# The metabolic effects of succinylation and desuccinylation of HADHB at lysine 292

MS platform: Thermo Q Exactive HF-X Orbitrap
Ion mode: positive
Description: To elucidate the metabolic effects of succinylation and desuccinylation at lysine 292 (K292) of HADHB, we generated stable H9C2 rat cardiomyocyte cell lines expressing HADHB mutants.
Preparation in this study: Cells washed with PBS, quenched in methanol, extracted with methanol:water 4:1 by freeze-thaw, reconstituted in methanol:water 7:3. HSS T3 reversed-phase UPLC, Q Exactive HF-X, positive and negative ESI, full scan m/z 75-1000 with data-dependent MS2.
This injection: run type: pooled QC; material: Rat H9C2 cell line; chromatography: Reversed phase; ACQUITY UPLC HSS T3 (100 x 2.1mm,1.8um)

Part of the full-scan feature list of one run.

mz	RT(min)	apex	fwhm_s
440.2785	6.58	2.1e6	8
442.3364	6.58	2.0e6	6
755.5378	6.58	1.8e6	7
90.3240	6.58	1.7e6	3
247.1689	6.58	1.7e6	4
175.8973	6.58	1.2e6	20
780.5490	6.60	1.0e7	24
725.5272	6.60	8.3e6	40
385.2732	6.60	7.6e6	6
753.5588	6.60	6.9e6	46
343.2920	6.60	4.9e6	5
353.1002	6.60	3.2e6	4
707.5962	6.60	2.8e6	15
194.1540	6.61	3.1e6	4
705.5296	6.61	2.5e6	10
234.1856	6.61	2.3e6	4
800.6091	6.61	2.1e6	6
771.6073	6.61	1.9e6	7
275.2011	6.61	1.6e6	3
177.1277	6.61	1.5e6	4
691.5674	6.61	1.2e6	9
748.5937	6.62	8.5e6	27
717.5938	6.62	7.4e6	38
238.0354	6.62	6.1e6	5
778.5725	6.62	5.5e6	51
708.5458	6.62	5.1e6	20
84.6191	6.62	2.8e6	26
219.1014	6.62	2.6e6	3
503.3413	6.62	1.6e6	5
564.2793	6.62	1.5e6	5
171.0766	6.62	9.5e5	5
374.3640	6.63	9.8e6	6
327.2970	6.63	5.3e6	6
781.5579	6.63	5.3e6	25
252.1588	6.63	5.3e6	5
372.2927	6.63	5.2e6	16
326.2921	6.63	3.6e6	4
209.1533	6.63	3.3e6	8
692.5642	6.63	3.0e6	19
834.6710	6.63	2.9e6	4
674.5137	6.63	2.9e6	6
939.6369	6.63	2.8e6	3
759.6342	6.63	2.3e6	24
484.2831	6.63	2.3e6	5
416.3172	6.63	2.0e6	4
201.1640	6.63	1.9e6	17
78.2849	6.63	1.9e6	28
125.5703	6.63	1.8e6	7
757.6266	6.63	1.7e6	21
482.3619	6.63	1.7e6	3
183.1342	6.63	1.3e6	7
79.8402	6.63	8.0e5	5
731.5457	6.65	5.3e6	7
78.1734	6.65	4.1e6	43
81.3930	6.65	3.6e6	22
147.0804	6.65	3.6e6	6
692.5153	6.65	3.5e6	11
832.5782	6.65	3.4e6	24
436.2816	6.65	3.0e6	9
181.1223	6.65	2.9e6	4
87.3981	6.65	2.6e6	25
105.0826	6.65	2.3e6	5
798.5945	6.65	2.1e6	7
130.0817	6.65	2.1e6	4
105.0869	6.65	1.8e6	4
81.5049	6.65	1.8e6	24
715.5737	6.65	1.8e6	16
290.1957	6.65	1.8e6	4
97.2978	6.65	1.7e6	4
125.5751	6.65	1.7e6	6
136.0817	6.65	1.7e6	4
81.6172	6.65	1.7e6	16
521.2947	6.65	1.6e6	3
82.9506	6.65	1.3e6	7
702.5529	6.66	7.8e6	43
773.5893	6.66	7.6e6	25
716.5684	6.66	7.2e6	22
704.5248	6.66	6.5e6	16
836.6169	6.66	6.4e6	24
84.5074	6.66	6.2e6	26
675.5416	6.66	5.4e6	19
105.1107	6.66	4.4e6	33
460.3595	6.66	3.9e6	4
764.5575	6.66	3.6e6	25
678.5086	6.66	3.5e6	14
742.5759	6.66	3.3e6	6
790.5638	6.66	3.2e6	14
84.5107	6.66	3.0e6	37
700.5270	6.66	2.9e6	31
874.6907	6.66	2.7e6	4
480.3455	6.66	2.5e6	4
455.3777	6.66	2.4e6	5
566.3209	6.66	2.4e6	4
84.2838	6.66	2.1e6	37
81.3961	6.66	1.9e6	12
84.6221	6.66	1.8e6	23
97.4093	6.66	1.6e6	3
87.0621	6.66	1.3e6	4
81.5073	6.66	1.3e6	16
86.9531	6.66	1.2e6	16
